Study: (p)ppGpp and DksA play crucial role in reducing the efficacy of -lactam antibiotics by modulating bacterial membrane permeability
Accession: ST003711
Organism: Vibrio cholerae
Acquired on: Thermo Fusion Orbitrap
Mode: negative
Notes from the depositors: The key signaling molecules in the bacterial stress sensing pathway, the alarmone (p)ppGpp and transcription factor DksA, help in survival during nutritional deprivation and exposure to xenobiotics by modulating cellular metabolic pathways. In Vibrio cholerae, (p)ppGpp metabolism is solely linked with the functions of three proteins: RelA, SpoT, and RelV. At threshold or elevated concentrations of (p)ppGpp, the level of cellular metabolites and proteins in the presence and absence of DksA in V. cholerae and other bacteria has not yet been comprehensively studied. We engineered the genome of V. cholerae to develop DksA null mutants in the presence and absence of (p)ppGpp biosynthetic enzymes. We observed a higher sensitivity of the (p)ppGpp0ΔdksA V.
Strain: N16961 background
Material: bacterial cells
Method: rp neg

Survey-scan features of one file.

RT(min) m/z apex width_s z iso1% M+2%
3.77 179.0349 5.0e3 57 - - -
3.77 216.9372 3.5e3 34 - - -
3.77 164.0352 3.5e3 25 - - -
3.77 325.9064 3.3e3 12 - - -
3.77 385.8678 2.9e3 14 - - -
3.80 115.0399 2.6e4 439 - - -
3.80 128.9594 2.4e4 188 - - -
3.80 749.1329 1.6e4 25 - - -
3.80 170.8332 1.2e4 21 - - -
3.80 141.8679 8.2e3 46 - - -
3.80 343.8937 7.5e3 19 - - -
3.80 185.8656 6.7e3 78 - - -
3.80 158.8466 6.7e3 48 - - -
3.80 395.9087 6.0e3 42 - - -
3.80 238.1086 5.7e3 21 - - -
3.80 323.9094 5.6e3 35 - - -
3.80 511.8530 5.3e3 55 - - -
3.80 208.9367 5.1e3 27 - - -
3.80 456.8788 4.0e3 23 - - -
3.80 128.8779 3.7e3 18 - - -
3.80 359.8712 3.6e3 11 - - -
3.83 191.9462 2.7e4 58 - - -
3.83 146.9233 2.3e4 28 - - -
3.83 316.9481 2.1e4 78 - - -
3.83 535.6177 1.4e4 14 - - -
3.83 551.0824 1.3e4 27 - - -
3.83 197.9632 1.2e4 57 - - -
3.83 306.9193 7.9e3 35 - - -
3.83 401.9257 5.7e3 60 - - -
3.83 327.9213 5.7e3 62 - - -
3.83 211.9180 5.1e3 21 - - -
3.86 525.6293 2.2e4 12 - - -
3.86 178.0873 6.9e3 12 - - -
3.86 185.0455 5.9e3 14 - - -
3.89 413.0049 3.4e4 7 - - -
3.89 461.9784 1.9e4 9 - - -
3.89 471.0360 1.7e4 5 - - -
3.89 393.0199 1.6e4 9 - - -
3.89 357.1054 1.0e4 7 - - -
3.89 467.0821 7.6e3 9 - - -
3.89 288.1567 7.3e3 11 - - -
3.89 414.0216 4.4e3 7 - - -
3.89 258.9521 2.8e3 25 - - -
3.92 383.0426 2.6e4 7 - - -
3.92 68.9955 7.0e3 12 - - -
3.95 603.1496 3.3e4 5 - - -
3.95 572.6247 3.0e4 7 - - -
3.95 640.1348 3.0e4 7 - - -
3.95 580.1301 3.0e4 7 - - -
3.95 602.1569 2.7e4 7 - - -
3.95 90.7736 4.5e3 18 - - -
3.98 376.0665 1.3e4 7 - - -
3.98 593.1565 7.0e3 11 - - -
4.00 689.0882 7.7e3 12 - - -
4.03 465.0398 2.2e4 12 2 41 -
4.03 900.1580 1.8e4 11 1 37 -
4.03 325.1157 8.9e3 7 - - -
4.03 931.0873 8.3e3 14 1 47 -
4.03 245.8950 6.1e3 21 - - -
4.03 256.8221 5.1e3 12 - - -
4.03 242.8876 5.1e3 69 - - -
4.03 191.9296 3.1e3 7 - - -
4.06 225.8974 3.3e4 119 - - -
4.06 221.8425 3.2e4 113 - - -
4.06 303.9137 2.4e4 115 - - -
4.06 604.1631 1.9e4 14 - - -
4.06 243.8995 1.5e4 27 - - -
4.06 307.8562 1.2e4 65 - - -
4.06 307.8907 1.2e4 27 - - -
4.06 332.1466 1.0e4 12 - - -
4.06 136.8629 8.4e3 11 - - -
4.06 420.8414 7.4e3 30 - - -
4.06 259.0227 7.4e3 27 - - -
4.06 275.9188 7.1e3 60 - - -
4.06 327.8594 6.3e3 55 - - -
4.06 199.8995 5.9e3 35 - - -
4.06 240.9029 4.7e3 14 - - -
4.06 220.1470 4.5e3 23 - - -
4.06 141.0188 3.9e3 14 - - -
4.06 209.9355 3.3e3 14 - - -
4.09 203.0561 3.0e4 7 - - -
4.09 371.9012 2.3e4 188 - - -
4.09 163.9413 1.3e4 48 - - -
4.09 352.8538 1.2e4 87 - - -
4.09 130.0508 1.0e4 277 - - -
4.09 127.8701 8.2e3 21 - - -
4.09 142.9961 7.6e3 57 - - -
4.09 185.8657 7.0e3 87 - - -
4.09 184.9159 5.3e3 92 - - -
4.09 370.8863 3.9e3 16 - - -
4.09 211.9146 3.7e3 11 - - -
4.09 261.8512 3.7e3 7 - - -
4.12 662.2168 3.3e4 7 - - -
4.12 252.9164 2.7e4 87 - - -
4.12 735.3060 1.9e4 5 - - -
4.12 335.8911 1.7e4 218 - - -
4.12 227.8944 1.2e4 27 - - -
4.12 231.8714 8.5e3 140 - - -
4.12 207.9761 5.0e3 97 - - -
4.12 216.9373 4.2e3 18 - - -
4.12 377.0056 2.6e3 9 - - -
4.15 374.0871 3.0e4 9 - - -
4.15 205.8397 2.8e4 27 - - -
4.15 192.9288 2.7e4 92 - - -
4.15 146.9232 1.8e4 131 - - -
4.15 226.9093 7.2e3 27 - - -
4.15 187.8736 5.7e3 25 - - -
4.15 356.8307 5.3e3 30 - - -
4.15 396.8913 4.4e3 19 - - -
4.15 530.8663 4.1e3 12 - - -
4.15 325.9065 3.8e3 11 - - -
4.15 492.8055 3.8e3 12 - - -
4.15 186.9295 3.7e3 11 - - -
4.15 232.8588 3.6e3 21 - - -
4.15 201.8892 3.4e3 16 - - -
4.18 207.8368 2.9e4 27 - - -
4.18 267.8481 2.5e4 140 - - -
4.18 90.9925 1.6e4 27 - - -
4.18 353.8962 1.2e4 158 - - -
4.18 209.8338 1.0e4 23 - - -
4.18 269.8452 6.0e3 23 - - -
4.18 167.8366 5.3e3 21 - - -
4.18 219.8627 4.7e3 60 - - -
4.18 191.9294 4.4e3 119 - - -
4.18 216.8803 4.3e3 21 - - -
4.18 225.9267 4.1e3 16 - - -
4.18 158.0457 3.8e3 80 - - -
4.18 162.8933 3.7e3 23 - - -
4.18 128.8779 3.5e3 21 - - -
4.18 228.9635 3.5e3 37 - - -
4.18 456.8615 3.3e3 11 - - -
4.21 560.1452 3.2e4 9 2 36 -
4.21 257.9138 2.2e4 119 - - -
4.21 90.9953 1.2e4 57 - - -
4.21 135.9019 1.0e4 81 - - -
4.21 127.0399 9.6e3 9 - - -
4.21 395.9088 6.6e3 18 - - -
4.21 424.8182 6.5e3 21 - - -
4.21 161.8498 6.1e3 19 - - -
4.21 149.0243 6.0e3 39 - - -
4.21 199.8868 5.7e3 18 - - -
4.21 384.8624 5.2e3 19 - - -
4.21 416.8469 4.9e3 202 - - -
4.21 111.0086 4.7e3 12 - - -
4.21 507.8761 4.6e3 19 - - -
4.21 367.9067 4.5e3 18 - - -
4.21 223.9629 4.3e3 85 - - -
4.21 257.9191 4.3e3 12 - - -
4.21 262.9120 3.6e3 19 - - -
4.24 462.0671 2.6e4 9 - - -
4.24 599.6472 1.8e4 9 - - -
4.24 354.1057 1.6e4 12 - - -
4.24 615.6138 7.0e3 12 - - -
4.24 365.8837 6.0e3 81 - - -
4.24 323.9004 5.0e3 18 - - -
4.24 122.8940 4.8e3 131 - - -
4.24 350.9284 4.2e3 12 - - -
4.24 189.8706 4.0e3 21 - - -
4.24 148.9389 4.0e3 18 - - -
4.24 460.8559 3.9e3 9 - - -
4.24 169.8337 3.9e3 14 - - -
4.24 263.8558 3.2e3 14 - - -
4.24 138.9067 3.0e3 14 - - -
4.27 442.0527 1.8e4 23 - - -
4.27 791.2595 8.3e3 12 - - -
4.27 114.9897 8.1e3 55 - - -
4.27 388.8915 7.8e3 25 - - -
4.27 421.8838 7.0e3 23 - - -
4.27 223.8396 6.5e3 117 - - -
4.27 520.9106 5.3e3 19 - - -
4.27 343.1990 4.5e3 9 - - -
4.27 479.8691 4.0e3 16 - - -
4.27 334.8801 3.3e3 18 - - -
4.27 361.8724 3.2e3 19 - - -
4.27 528.8432 2.6e3 11 - - -
4.30 216.8771 1.2e4 46 - - -
4.30 191.8551 1.1e4 30 - - -
4.30 192.0528 1.1e4 7 - - -
4.30 400.1112 6.8e3 19 - - -
4.30 186.8976 5.3e3 23 - - -
4.30 235.9087 4.3e3 11 - - -
4.33 633.1105 2.6e4 7 2 77 -
4.33 628.6371 2.3e4 7 - - -
4.33 190.0180 2.0e4 16 - - -
4.33 621.1223 1.6e4 7 - - -
4.33 317.8306 1.2e4 48 - - -
4.33 607.6431 1.2e4 9 2 69 -
4.33 625.6301 7.1e3 9 - - -
4.33 241.8992 6.9e3 34 - - -
4.33 159.8786 6.2e3 23 - - -
4.33 143.8650 5.7e3 71 - - -
4.33 645.6266 4.8e3 7 - - -
4.33 159.0074 4.1e3 65 - - -
4.33 88.9879 3.7e3 23 - - -
4.33 101.9336 3.4e3 11 - - -
4.33 270.9711 3.1e3 14 - - -
4.36 164.8360 2.5e4 115 - - -
4.36 259.8163 2.1e4 67 - - -
4.36 315.8335 1.8e4 28 - - -
4.36 197.8079 1.4e4 27 - - -
